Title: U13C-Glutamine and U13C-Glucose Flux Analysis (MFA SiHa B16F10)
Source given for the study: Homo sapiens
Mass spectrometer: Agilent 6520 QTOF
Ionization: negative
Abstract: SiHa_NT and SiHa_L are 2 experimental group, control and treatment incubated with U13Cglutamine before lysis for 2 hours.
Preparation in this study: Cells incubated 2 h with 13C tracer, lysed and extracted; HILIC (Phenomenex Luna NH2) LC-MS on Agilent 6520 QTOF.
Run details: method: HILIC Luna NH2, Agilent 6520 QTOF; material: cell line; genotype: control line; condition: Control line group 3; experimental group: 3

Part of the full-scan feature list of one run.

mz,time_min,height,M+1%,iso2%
349.075,27.27,1.9e3,-,-
233.044,27.27,1.5e3,-,-
196.993,27.27,1.3e3,-,-
519.332,27.27,1.3e3,-,-
347.212,27.27,1.3e3,-,-
175.955,27.27,1.1e3,-,-
643.362,27.29,2.0e3,54,66
199.171,27.29,1.8e3,-,-
501.666,27.29,1.8e3,-,-
489.288,27.29,1.6e3,-,-
193.058,27.29,1.4e3,-,-
195.024,27.29,1.3e3,-,-
609.352,27.29,1.3e3,58,-
491.302,27.29,1.1e3,-,-
269.212,27.29,1.0e3,-,-
791.417,27.29,1.0e3,-,-
500.658,27.30,1.5e3,-,-
444.972,27.30,1.2e3,-,-
327.033,27.30,1.1e3,-,-
325.033,27.32,2.0e3,-,-
390.252,27.32,1.9e3,-,-
494.968,27.32,1.5e3,-,-
430.971,27.32,1.4e3,-,-
380.978,27.32,1.4e3,-,-
701.381,27.32,1.3e3,-,-
700.381,27.32,1.2e3,-,-
195.906,27.32,1.2e3,-,-
349.024,27.34,2.4e3,-,-
493.313,27.34,1.4e3,-,-
445.289,27.34,1.4e3,-,-
257.925,27.34,1.1e3,-,-
514.673,27.35,2.4e3,-,-
235.113,27.35,1.9e3,-,-
318.148,27.35,1.6e3,-,-
435.282,27.37,1.3e3,-,-
347.209,27.37,1.2e3,-,-
462.287,27.37,1.0e3,-,-
393.154,27.37,1.0e3,-,-
404.236,27.40,1.5e3,-,-
256.235,27.40,1.0e3,-,-
241.218,27.42,2.9e3,-,-
517.091,27.42,2.4e3,42,-
261.129,27.42,1.4e3,-,-
304.169,27.42,1.4e3,-,-
295.158,27.42,1.1e3,-,-
515.174,27.44,1.3e3,82,-
176.926,27.45,1.7e3,-,-
494.296,27.45,1.2e3,-,-
279.163,27.47,2.1e3,-,-
192.070,27.47,2.0e3,-,-
120.038,27.47,1.8e3,-,-
297.153,27.47,1.6e3,-,-
463.282,27.47,1.4e3,-,-
591.336,27.47,1.3e3,-,-
1030.015,27.47,1.2e3,-,-
417.271,27.47,1.1e3,-,-
997.014,27.47,1.1e3,-,-
346.117,27.49,2.4e3,-,-
475.302,27.49,2.2e3,-,-
440.116,27.49,1.7e3,-,-
272.881,27.49,1.5e3,-,-
291.096,27.49,1.3e3,-,-
423.047,27.49,1.1e3,-,-
277.122,27.49,1.1e3,-,-
457.290,27.49,1.0e3,-,-
477.286,27.49,1.0e3,-,-
281.249,27.50,1.2e3,-,-
293.176,27.50,1.2e3,-,-
150.936,27.52,1.4e3,-,-
434.289,27.52,1.4e3,-,-
489.291,27.54,1.3e3,-,-
168.966,27.54,1.0e3,-,-
193.055,27.55,1.5e3,-,-
347.102,27.55,1.4e3,-,-
483.301,27.55,1.2e3,-,-
581.369,27.55,1.2e3,-,-
196.996,27.59,1.5e3,-,-
349.082,27.59,1.0e3,-,-
467.148,27.60,2.5e3,-,-
473.289,27.60,2.0e3,-,-
434.285,27.60,1.4e3,-,-
360.124,27.60,1.2e3,-,-
563.197,27.60,1.0e3,-,-
268.154,27.62,1.1e3,-,-
521.107,27.64,2.6e3,36,-
416.268,27.64,2.3e3,-,-
330.990,27.64,1.4e3,-,-
519.324,27.64,1.2e3,-,-
284.268,27.64,1.0e3,-,-
194.936,27.65,3.8e3,-,-
272.882,27.65,1.8e3,-,-
196.905,27.65,1.7e3,-,-
448.268,27.65,1.6e3,-,-
435.272,27.65,1.3e3,-,-
325.022,27.70,1.3e3,-,-
581.362,27.72,1.0e3,-,-
152.930,27.72,1.0e3,-,-
195.910,27.74,1.2e3,-,-
427.140,27.75,2.3e3,-,-
430.835,27.75,1.4e3,-,-
274.881,27.77,3.1e3,-,-
603.067,27.77,1.5e3,-,-
517.108,27.77,1.3e3,-,-
361.119,27.77,1.1e3,-,-
223.029,27.77,1.1e3,-,-
546.120,27.77,1.1e3,-,-
360.119,27.79,2.4e3,-,-
409.159,27.79,1.0e3,-,-
210.922,27.80,2.5e3,-,-
445.129,27.80,2.4e3,-,-
176.920,27.80,1.3e3,-,-
539.143,27.82,1.4e3,-,-
465.373,27.82,1.0e3,-,-
249.026,27.84,1.2e3,-,-
270.882,27.85,1.7e3,-,-
489.298,27.85,1.2e3,-,-
427.136,27.87,2.8e3,43,-
545.100,27.87,2.2e3,-,-
334.142,27.87,1.0e3,-,-
468.160,27.89,2.4e3,-,-
311.114,27.89,2.1e3,-,-
481.168,27.89,1.5e3,-,-
434.289,27.89,1.0e3,-,-
208.073,27.92,1.8e3,-,-
241.216,27.92,1.2e3,-,-
257.923,27.94,1.1e3,-,-
193.058,27.95,1.4e3,-,-
194.937,27.97,3.4e3,-,-
270.885,27.97,1.7e3,-,-
325.024,27.97,1.4e3,-,-
176.926,27.99,1.4e3,-,-
463.278,27.99,1.0e3,-,-
141.016,28.00,1.2e3,-,-
449.286,28.02,2.1e3,-,-
312.900,28.04,1.4e3,-,-
257.927,28.04,1.1e3,-,-
475.842,28.05,1.2e3,-,-
210.926,28.07,2.9e3,-,-
253.021,28.07,2.3e3,-,-
261.126,28.07,1.4e3,-,-
475.300,28.07,1.4e3,-,-
334.145,28.07,1.3e3,-,-
433.139,28.09,1.3e3,-,-
241.217,28.10,1.7e3,-,-
205.160,28.14,1.1e3,-,-
372.867,28.14,1.1e3,-,-
259.924,28.14,1.0e3,-,-
515.151,28.15,2.9e3,-,-
414.872,28.15,1.6e3,-,-
366.887,28.17,1.2e3,-,-
270.934,28.17,1.1e3,-,-
433.291,28.19,2.0e3,-,-
516.155,28.20,1.1e3,-,-
406.243,28.22,1.0e3,-,-
196.905,28.24,2.1e3,-,-
816.574,28.24,1.8e3,53,-
114.926,28.24,1.3e3,-,-
430.834,28.25,1.7e3,34,-
157.123,28.29,1.5e3,-,-
842.589,28.29,1.2e3,-,-
249.027,28.29,1.1e3,-,-
494.965,28.29,1.0e3,-,-
465.145,28.30,1.9e3,-,-
293.176,28.30,1.4e3,-,-
176.929,28.30,1.3e3,-,-
476.839,28.32,1.3e3,-,-
432.262,28.34,1.4e3,-,-
196.994,28.34,1.2e3,-,-
440.872,28.34,1.0e3,-,-
120.038,28.35,2.3e3,-,-
186.973,28.35,1.8e3,-,-
997.015,28.35,1.5e3,-,-
490.802,28.35,1.1e3,-,-
313.248,28.35,1.0e3,-,-
456.831,28.37,1.7e3,-,-
517.104,28.39,1.4e3,-,-
660.201,28.39,1.3e3,-,-
541.162,28.39,1.0e3,-,-
514.946,28.40,1.1e3,-,-
602.238,28.42,1.2e3,-,-
176.927,28.44,1.3e3,-,-
265.005,28.44,1.1e3,-,-
364.889,28.45,2.4e3,-,-
195.033,28.47,1.7e3,-,-
534.808,28.49,2.0e3,-,-
443.132,28.49,1.2e3,-,-
354.855,28.49,1.1e3,-,-
233.046,28.50,2.0e3,-,-
279.162,28.52,1.2e3,-,-
254.908,28.52,1.1e3,-,-
517.090,28.54,1.6e3,-,-
554.197,28.54,1.1e3,-,-
257.924,28.54,1.1e3,-,-
449.285,28.55,1.1e3,-,-
553.194,28.57,1.8e3,-,-
475.841,28.57,1.6e3,-,-
416.265,28.57,1.4e3,-,-
247.045,28.59,2.1e3,-,-
436.970,28.59,1.8e3,38,-
192.902,28.60,1.3e3,-,-
406.162,28.62,1.6e3,-,-
447.262,28.62,1.3e3,-,-
639.202,28.62,1.1e3,-,-
602.234,28.64,1.8e3,-,-
445.222,28.64,1.4e3,-,-
395.869,28.65,1.6e3,-,-
265.006,28.65,1.0e3,-,-
440.115,28.67,1.0e3,-,-
398.863,28.69,1.6e3,-,-
662.227,28.69,1.4e3,-,-
313.250,28.69,1.1e3,-,-
415.250,28.69,1.1e3,-,-
235.110,28.69,1.1e3,-,-
174.059,28.70,2.3e3,-,-
177.040,28.70,1.9e3,-,-
270.882,28.70,1.9e3,-,-
465.146,28.70,1.8e3,-,-
857.522,28.70,1.0e3,-,-
368.246,28.70,1.0e3,-,-
830.595,28.70,1.0e3,-,-
313.253,28.70,1.0e3,-,-
367.244,28.72,3.7e3,26,42
393.289,28.72,2.9e3,-,-
836.533,28.72,1.1e3,-,-
407.265,28.74,1.4e3,-,-
768.553,28.77,2.0e3,53,-
433.293,28.77,1.5e3,-,-
312.985,28.77,1.2e3,-,-
192.069,28.79,1.4e3,-,-
659.199,28.82,2.9e3,56,-
194.931,28.84,2.7e3,-,-
233.046,28.85,1.8e3,-,-
883.533,28.85,1.8e3,-,-
662.220,28.85,1.5e3,56,-
395.871,28.85,1.4e3,-,-
700.522,28.85,1.1e3,-,-
202.053,28.87,1.0e3,-,-
325.026,28.89,1.6e3,-,-
997.019,28.89,1.2e3,-,-
176.930,28.90,1.3e3,-,-
196.907,28.90,1.2e3,-,-
289.059,28.92,2.0e3,-,-
157.124,28.92,1.6e3,-,-
192.904,28.94,1.3e3,-,-
433.288,28.94,1.2e3,-,-
461.286,28.95,1.0e3,-,-
199.171,28.99,1.3e3,-,-
264.007,29.00,1.6e3,-,-
793.312,29.00,1.3e3,-,-
447.268,29.00,1.2e3,-,-
414.872,29.02,1.6e3,25,-
325.029,29.02,1.5e3,-,-
138.936,29.02,1.1e3,-,-
333.268,29.02,1.0e3,-,-
338.896,29.04,2.0e3,-,-
473.845,29.04,1.2e3,-,-
447.272,29.07,1.2e3,-,-
293.173,29.07,1.0e3,-,-
330.987,29.09,1.1e3,-,-
194.905,29.10,2.3e3,-,-
398.863,29.10,1.3e3,-,-
311.902,29.10,1.3e3,-,-
235.181,29.12,1.8e3,-,-
287.910,29.14,1.2e3,-,-
210.925,29.15,3.4e3,-,-
267.146,29.17,2.9e3,-,-
268.155,29.17,1.3e3,-,-
209.068,29.17,1.0e3,-,-
288.909,29.19,3.3e3,-,-
366.886,29.19,1.0e3,-,-
760.514,29.20,1.6e3,-,-
865.560,29.20,1.1e3,71,-
862.552,29.22,1.7e3,58,-
249.031,29.22,1.6e3,-,-
835.536,29.22,1.0e3,-,-
473.288,29.24,1.0e3,-,-
864.559,29.25,2.0e3,-,-
517.090,29.25,1.6e3,-,-
196.904,29.25,1.3e3,-,-
138.937,29.25,1.2e3,-,-
861.549,29.27,3.8e3,-,-
194.937,29.29,2.6e3,-,-
194.905,29.29,2.2e3,-,-
821.574,29.29,1.0e3,-,-
395.868,29.30,1.4e3,-,-
673.251,29.30,1.2e3,64,-
173.077,29.34,1.3e3,-,-
254.906,29.34,1.1e3,-,-
264.009,29.34,1.1e3,-,-
120.033,29.34,1.0e3,-,-
886.553,29.37,2.5e3,-,-
465.153,29.37,1.4e3,-,-
176.927,29.37,1.1e3,-,-
417.072,29.39,1.5e3,-,-
209.067,29.39,1.3e3,-,-
195.032,29.39,1.3e3,-,-
255.233,29.40,2.5e3,-,-
287.913,29.40,1.2e3,-,-
263.103,29.42,1.1e3,-,-
211.076,29.44,2.0e3,-,-
465.141,29.44,1.7e3,-,-
753.561,29.44,1.1e3,-,-
806.593,29.44,1.0e3,-,-
326.030,29.47,1.3e3,-,-
192.072,29.47,1.2e3,-,-
150.936,29.47,1.1e3,-,-
774.536,29.49,2.1e3,-,-
270.882,29.49,1.6e3,-,-
291.101,29.50,1.1e3,-,-
775.539,29.54,1.1e3,-,-
748.530,29.55,1.5e3,-,-
134.973,29.55,1.2e3,-,-
171.138,29.55,1.1e3,-,-
330.290,29.57,2.4e3,-,-
289.059,29.57,2.3e3,-,-
120.037,29.57,1.3e3,-,-
773.533,29.59,3.1e3,-,-
233.046,29.59,2.1e3,-,-
176.930,29.59,1.2e3,-,-
746.558,29.60,2.5e3,-,-
997.012,29.60,1.5e3,-,-
196.908,29.60,1.2e3,-,-
150.940,29.60,1.1e3,-,-
334.142,29.60,1.0e3,-,-
747.527,29.62,2.4e3,-,-
414.871,29.62,1.3e3,-,-
409.242,29.64,1.4e3,-,-
996.497,29.64,1.3e3,-,-
192.902,29.64,1.2e3,-,-
157.123,29.65,1.6e3,-,-
475.841,29.65,1.4e3,-,-
337.897,29.67,1.9e3,-,-
249.026,29.70,2.0e3,-,-
233.044,29.70,1.7e3,-,-
173.076,29.70,1.1e3,-,-
476.843,29.70,1.0e3,-,-
192.069,29.72,1.4e3,-,-
443.128,29.74,1.3e3,-,-
747.539,29.75,1.5e3,-,-
517.088,29.77,1.2e3,-,-
311.899,29.77,1.1e3,-,-
700.525,29.79,1.0e3,-,-
887.562,29.80,1.6e3,69,30
192.904,29.82,1.8e3,-,-
176.931,29.82,1.3e3,-,-
599.234,29.84,1.4e3,-,-
287.911,29.85,1.1e3,-,-
247.045,29.89,2.8e3,-,-
306.076,29.89,1.7e3,-,-
414.871,29.92,1.1e3,-,-
367.242,29.94,1.2e3,-,-
196.905,29.95,1.4e3,-,-
209.065,29.95,1.2e3,-,-
327.021,29.95,1.1e3,-,-
443.134,29.97,1.3e3,-,-
863.564,29.97,1.3e3,-,-
264.008,29.97,1.2e3,-,-
871.652,29.99,1.1e3,-,-
267.146,30.00,1.5e3,-,-
334.142,30.00,1.0e3,-,-
793.308,30.05,3.6e3,-,-
235.181,30.05,1.9e3,-,-
465.147,30.07,1.6e3,-,-
370.865,30.07,1.6e3,-,-
274.881,30.07,1.3e3,-,-
789.547,30.07,1.2e3,-,-
918.520,30.07,1.2e3,-,-
442.135,30.10,1.1e3,-,-
788.544,30.12,2.2e3,-,-
870.621,30.12,1.8e3,-,-
790.554,30.15,1.1e3,-,-
794.311,30.17,2.6e3,-,-
193.053,30.19,2.4e3,-,-
318.146,30.19,1.0e3,-,-
272.102,30.20,1.0e3,-,-
829.285,30.22,2.6e3,70,67
253.019,30.22,1.6e3,-,-
726.556,30.22,1.1e3,-,-
138.938,30.24,1.2e3,-,-
742.543,30.25,1.0e3,-,-
599.231,30.29,1.5e3,-,-
150.937,30.29,1.1e3,-,-
325.026,30.30,1.9e3,-,-
795.310,30.30,1.3e3,-,-
845.612,30.34,1.5e3,-,-
335.901,30.35,1.7e3,-,-
871.647,30.37,1.2e3,-,-
395.865,30.37,1.0e3,-,-
409.237,30.37,1.0e3,-,-
306.074,30.39,1.4e3,-,-
196.903,30.39,1.1e3,-,-
465.146,30.40,1.4e3,-,-
844.605,30.47,2.5e3,-,-
210.926,30.49,3.7e3,-,-
439.116,30.49,1.4e3,41,-
150.934,30.49,1.1e3,-,-
752.559,30.50,1.7e3,-,-
873.665,30.52,1.2e3,-,-
327.024,30.52,1.1e3,-,-
150.937,30.55,1.3e3,-,-
